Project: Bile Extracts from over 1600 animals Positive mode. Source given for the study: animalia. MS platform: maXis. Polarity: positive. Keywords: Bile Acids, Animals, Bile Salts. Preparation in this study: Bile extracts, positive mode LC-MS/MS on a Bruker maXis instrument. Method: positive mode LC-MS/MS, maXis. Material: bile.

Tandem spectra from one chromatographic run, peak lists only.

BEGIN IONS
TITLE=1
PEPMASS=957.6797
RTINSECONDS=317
509.3655 6
508.3599 24
507.2970 5
506.2913 16
491.3536 6
490.3490 18
489.2857 3
488.2798 12
474.3460 4
474.3134 3
473.3369 18
473.3152 19
472.3358 58
472.3080 59
466.2973 2
456.3366 5
455.3335 31
454.3297 100
452.3111 2
450.3204 4
432.3092 5
415.2994 8
414.2993 25
413.2869 2
412.2835 8
379.2985 3
339.2665 3
338.2542 3
337.2511 18
319.2425 3
118.0883 2
END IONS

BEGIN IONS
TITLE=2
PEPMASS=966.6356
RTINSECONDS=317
468.2991 4
467.2992 18
466.2970 65
451.3231 5
450.3211 18
433.3134 7
432.3092 27
416.3042 4
415.3016 29
414.2981 100
341.2826 5
339.2679 7
323.2736 3
126.0237 3
END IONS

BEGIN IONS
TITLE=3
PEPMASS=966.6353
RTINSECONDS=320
481.2937 2
472.3019 2
468.2975 2
467.2970 7
466.2949 27
451.3237 5
450.3180 18
448.3064 2
433.3135 9
432.3090 27
416.3031 6
415.3018 32
414.2978 100
341.2821 3
340.2709 2
339.2661 7
END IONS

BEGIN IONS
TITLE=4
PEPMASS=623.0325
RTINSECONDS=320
623.0324 93
559.0158 3
558.0167 35
541.0096 11
540.0062 100
478.9811 5
477.9853 37
475.9917 23
457.9805 5
455.9842 17
416.9543 3
415.9721 13
413.9798 14
395.9686 4
393.9698 20
391.9762 4
373.9623 5
353.9575 4
351.9604 10
333.9434 4
331.9516 12
329.9568 4
311.9460 4
291.9378 5
290.9300 4
289.9449 8
287.9455 5
274.9309 3
269.9392 6
125.9953 4
END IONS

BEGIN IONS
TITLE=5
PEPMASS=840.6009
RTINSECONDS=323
451.3195 2
450.3209 9
433.3133 4
432.3085 17
416.3027 5
415.2997 28
414.2978 100
340.2681 3
339.2677 10
321.2574 5
END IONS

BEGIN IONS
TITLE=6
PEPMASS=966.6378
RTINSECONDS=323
481.2957 2
472.3020 2
451.3224 6
450.3194 21
448.3053 2
433.3131 8
432.3083 27
416.3081 4
415.3031 28
414.2986 100
339.2656 7
321.2559 2
END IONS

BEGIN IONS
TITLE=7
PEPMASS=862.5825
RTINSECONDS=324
486.3259 2
474.3127 3
473.3065 13
472.3003 63
472.2164 3
470.2788 4
451.3246 2
450.3198 6
448.2986 4
447.3056 2
446.2976 2
445.2995 2
438.2000 3
437.1912 10
433.3180 3
432.3093 16
427.2811 2
421.2285 2
416.3182 2
415.3036 20
415.2103 5
414.2964 100
414.2157 4
413.2654 6
399.2478 2
356.2681 2
355.2664 2
340.2647 3
339.2753 12
321.2583 6
304.1949 3
281.1426 4
229.1951 3
184.0759 4
135.0826 15
119.0881 29
END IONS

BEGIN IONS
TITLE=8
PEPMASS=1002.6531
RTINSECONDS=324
451.3222 4
450.3192 13
433.3112 6
432.3092 21
416.3073 5
415.3015 29
414.2982 100
339.2668 7
END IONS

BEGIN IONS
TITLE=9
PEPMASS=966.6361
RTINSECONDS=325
463.2872 4
451.3212 6
450.3204 22
448.3044 3
433.3120 8
432.3089 27
416.3038 4
415.3027 28
414.2986 100
339.2686 6
END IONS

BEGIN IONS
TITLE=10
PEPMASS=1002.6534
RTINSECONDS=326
573.2769 4
555.2624 4
488.2970 4
481.2990 3
467.3005 2
466.3059 4
463.2873 4
459.3454 3
451.3267 3
450.3195 14
448.3067 4
433.3128 5
432.3061 19
416.3020 4
415.3012 27
414.2982 100
339.2658 7
END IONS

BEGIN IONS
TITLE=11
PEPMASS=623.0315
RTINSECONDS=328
623.0325 100
559.0184 4
558.0150 32
541.0065 13
540.0058 98
478.9908 6
477.9883 36
476.9940 5
475.9948 20
457.9832 4
455.9871 22
416.9618 4
415.9730 15
414.9637 4
413.9764 13
411.9809 3
395.9639 3
393.9685 21
373.9668 4
353.9554 6
352.9480 4
351.9634 7
333.9454 4
331.9547 13
329.9592 5
309.9533 4
291.9432 4
289.9433 7
287.9480 5
269.9370 4
204.0880 6
END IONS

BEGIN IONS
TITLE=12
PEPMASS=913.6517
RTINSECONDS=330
488.3084 3
487.3224 7
486.3183 7
465.3373 4
464.3346 12
450.3196 3
448.3060 5
447.3270 6
446.3232 23
432.3081 5
430.3151 6
429.3167 30
428.3138 100
415.3021 7
414.2982 26
412.2841 4
340.2690 4
339.2662 14
321.2568 3
215.1804 2
END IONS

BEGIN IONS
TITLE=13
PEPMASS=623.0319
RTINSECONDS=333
623.0321 98
559.0186 4
558.0172 37
541.0108 8
540.0056 100
494.0086 3
478.9867 7
477.9870 36
475.9950 23
457.9824 6
455.9883 21
415.9731 15
413.9761 14
395.9669 5
393.9698 23
373.9658 6
353.9514 7
352.9470 3
351.9556 7
333.9436 4
331.9547 11
329.9613 6
311.9509 3
309.9503 4
292.9253 4
291.9384 5
290.9225 5
289.9430 9
287.9549 5
269.9365 5
267.9453 3
204.9752 5
184.0757 5
125.9944 4
END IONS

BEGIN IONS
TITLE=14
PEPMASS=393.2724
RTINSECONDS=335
356.2871 11
309.2553 15
281.2070 10
253.1928 17
229.1926 15
215.1834 23
213.1648 23
211.1283 10
203.1820 10
199.1440 17
197.1362 10
191.1410 10
190.9881 13
189.1685 11
187.1537 15
184.0747 40
183.1190 11
175.1472 10
173.1407 17
163.1437 11
159.1249 19
157.1028 12
148.1185 13
147.1165 18
147.0795 32
145.1010 11
135.1208 12
133.1015 15
131.0560 12
130.0529 100
129.0682 15
121.1020 19
119.0909 18
109.1059 13
105.0744 18
98.9816 10
END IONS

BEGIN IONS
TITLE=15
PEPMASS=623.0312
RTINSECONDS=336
623.0319 100
559.0192 6
558.0181 33
541.0065 11
540.0060 96
520.0032 3
478.9845 5
477.9886 46
475.9921 24
457.9830 7
455.9890 20
415.9700 13
413.9738 14
395.9658 7
393.9681 26
391.9765 4
373.9647 4
354.9390 3
353.9533 4
352.9418 5
351.9633 12
333.9464 4
331.9488 9
311.9427 6
309.9504 4
291.9365 4
289.9455 7
287.9445 4
269.9385 4
248.9819 4
184.0743 5
177.1637 5
165.0942 6
END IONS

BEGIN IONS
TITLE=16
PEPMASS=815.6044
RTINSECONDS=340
422.2375 4
421.2320 7
414.2959 4
389.2924 3
388.2891 12
387.2887 46
371.2844 6
370.2804 35
369.2753 100
357.2819 6
338.2487 3
337.2516 12
319.2412 3
275.1988 2
261.1799 2
259.1750 3
227.1427 2
184.0744 5
END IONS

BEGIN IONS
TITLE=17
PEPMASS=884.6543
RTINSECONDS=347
456.3086 2
451.3207 3
450.3198 8
448.3035 3
435.3309 3
434.3235 10
433.3149 4
432.3086 15
418.3189 4
417.3160 27
416.3134 100
415.3060 31
414.2979 79
413.3032 2
397.3090 6
385.3112 3
383.3282 3
367.2986 3
342.2859 4
341.2810 14
339.2654 7
324.2777 2
323.2730 7
321.2570 3
END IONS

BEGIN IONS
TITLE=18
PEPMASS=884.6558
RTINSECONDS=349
456.3079 5
454.2901 4
451.3256 3
450.3170 10
448.3048 3
434.3219 3
433.3149 7
432.3087 18
417.3165 8
416.3129 32
415.3023 34
414.2982 100
341.2797 4
340.2687 2
339.2665 9
323.2722 2
321.2558 4
END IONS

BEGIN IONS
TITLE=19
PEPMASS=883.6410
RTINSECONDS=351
454.2902 2
451.3237 2
450.3198 9
448.3060 4
433.3115 5
432.3072 17
417.3174 3
416.3098 13
415.3015 31
414.2978 100
341.2801 2
340.2744 2
339.2661 9
321.2567 3
END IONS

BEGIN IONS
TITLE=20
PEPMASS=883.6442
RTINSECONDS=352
514.3468 2
454.2849 4
450.3195 10
448.2985 4
434.3295 2
433.3106 7
432.3101 18
417.3195 5
416.3129 17
415.3022 27
414.2983 100
341.2776 2
340.2693 2
339.2654 8
321.2576 3
313.2711 5
252.1594 2
END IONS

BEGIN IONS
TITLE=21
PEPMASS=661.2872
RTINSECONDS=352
661.2800 21
485.3669 4
457.1935 17
456.1843 5
455.1805 17
427.1795 4
425.1735 4
423.1583 3
349.1359 3
341.1440 12
340.1370 5
331.1275 5
329.1529 5
317.1151 3
316.1343 3
315.1362 17
314.1581 18
313.1538 100
311.1478 3
301.1514 3
300.1414 9
299.1308 5
298.1294 3
287.1397 6
285.1443 3
283.1127 5
271.1515 3
271.1075 4
256.1171 3
255.1131 16
226.1097 3
207.1146 5
205.1024 11
190.0875 8
187.0919 3
115.0405 4
END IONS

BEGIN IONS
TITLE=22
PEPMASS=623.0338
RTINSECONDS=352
623.0307 91
558.0118 35
541.0073 11
540.0048 100
478.9853 6
477.9880 37
475.9944 28
457.9835 6
455.9866 26
415.9670 17
413.9747 18
395.9641 5
393.9727 22
353.9500 4
352.9418 4
351.9572 8
349.9584 4
333.9515 5
331.9553 11
329.9626 4
292.9205 4
291.9401 5
290.9242 5
289.9392 5
287.9425 6
274.9342 4
204.9781 5
204.0885 4
184.0712 4
165.0895 5
125.9961 6
END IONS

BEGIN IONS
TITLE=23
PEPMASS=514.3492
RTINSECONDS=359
514.3487 100
512.3339 1
474.3085 1
473.3038 6
472.2998 20
459.2346 1
455.2986 1
454.2911 3
397.2718 3
397.2098 1
313.2749 1
313.2491 1
184.0746 1
104.1123 1
END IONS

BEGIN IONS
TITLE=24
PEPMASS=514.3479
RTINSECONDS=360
514.3499 100
512.3327 2
508.2704 1
490.2809 2
488.2573 2
474.3101 1
473.3062 5
472.2999 18
471.2921 1
459.2509 4
459.1620 1
456.3134 2
455.2912 1
454.2828 2
397.2670 6
337.2026 1
314.2810 1
314.2565 1
313.2733 4
309.2601 1
294.0617 1
253.1992 1
243.2108 1
213.1670 1
211.2095 1
201.1505 1
189.1630 1
187.1136 1
185.1361 1
184.0736 5
161.1329 1
146.9604 1
145.1051 2
133.0957 1
104.1106 2
102.0565 2
END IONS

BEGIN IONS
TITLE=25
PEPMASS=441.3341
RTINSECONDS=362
439.3867 88
439.3197 12
395.3148 7
366.2642 7
365.2949 8
342.1265 7
230.1289 8
219.1779 10
205.1573 15
201.1551 7
201.1066 7
191.1794 37
191.1402 13
189.1660 26
189.1421 8
187.1504 13
184.0744 49
177.1659 21
175.1501 15
175.1217 10
173.1351 9
166.0880 9
163.1447 7
149.1364 15
149.0942 8
147.0073 7
140.1187 8
139.1261 100
135.1147 14
133.1089 13
125.0046 6
123.1153 7
113.0981 6
109.1070 15
108.0862 7
107.0887 12
END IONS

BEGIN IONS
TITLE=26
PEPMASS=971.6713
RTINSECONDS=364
545.3416 2
544.3382 8
524.3629 6
523.3557 25
522.3541 100
518.3156 3
504.3487 5
485.2672 5
472.3055 4
185.0765 2
184.0742 31
104.1119 15
END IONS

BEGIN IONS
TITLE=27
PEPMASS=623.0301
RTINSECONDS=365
623.0331 92
558.0215 33
541.0106 11
540.0067 100
539.8970 5
478.9954 5
477.9875 37
475.9879 21
457.9842 6
455.9847 21
416.9564 3
415.9713 16
413.9824 15
395.9686 5
393.9691 21
391.9706 4
373.9662 5
353.9527 6
351.9586 11
351.9228 4
333.9505 5
331.9561 12
329.9559 4
292.9206 3
291.9378 4
289.9451 6
287.9393 3
269.9355 4
248.9819 4
245.9378 5
243.9433 3
208.9706 4
204.9767 3
184.0750 10
165.0961 5
125.9938 5
END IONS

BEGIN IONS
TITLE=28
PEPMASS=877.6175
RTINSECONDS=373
473.3083 4
472.3035 6
471.3202 7
470.3226 16
429.2845 6
428.2827 35
427.2795 100
END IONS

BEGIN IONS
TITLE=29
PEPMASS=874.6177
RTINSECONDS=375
472.3021 4
471.3225 7
470.3246 23
429.2844 6
428.2855 24
427.2787 100
184.0739 4
END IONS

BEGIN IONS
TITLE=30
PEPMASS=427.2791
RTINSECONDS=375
427.2820 100
425.2487 4
367.2751 4
347.0856 3
338.2186 4
337.2555 7
319.2365 4
311.2713 4
298.1246 4
269.1803 3
259.0532 4
247.2460 3
235.1772 3
227.1354 4
222.0824 4
215.1766 4
213.1665 5
189.1613 4
189.1048 3
187.1369 4
187.0931 3
184.0770 15
175.1468 5
164.1564 4
163.1451 4
161.1013 8
155.1069 3
153.0981 3
147.1151 5
145.1070 3
135.1169 6
134.0610 3
133.0655 6
121.1064 7
114.0668 3
105.0754 4
END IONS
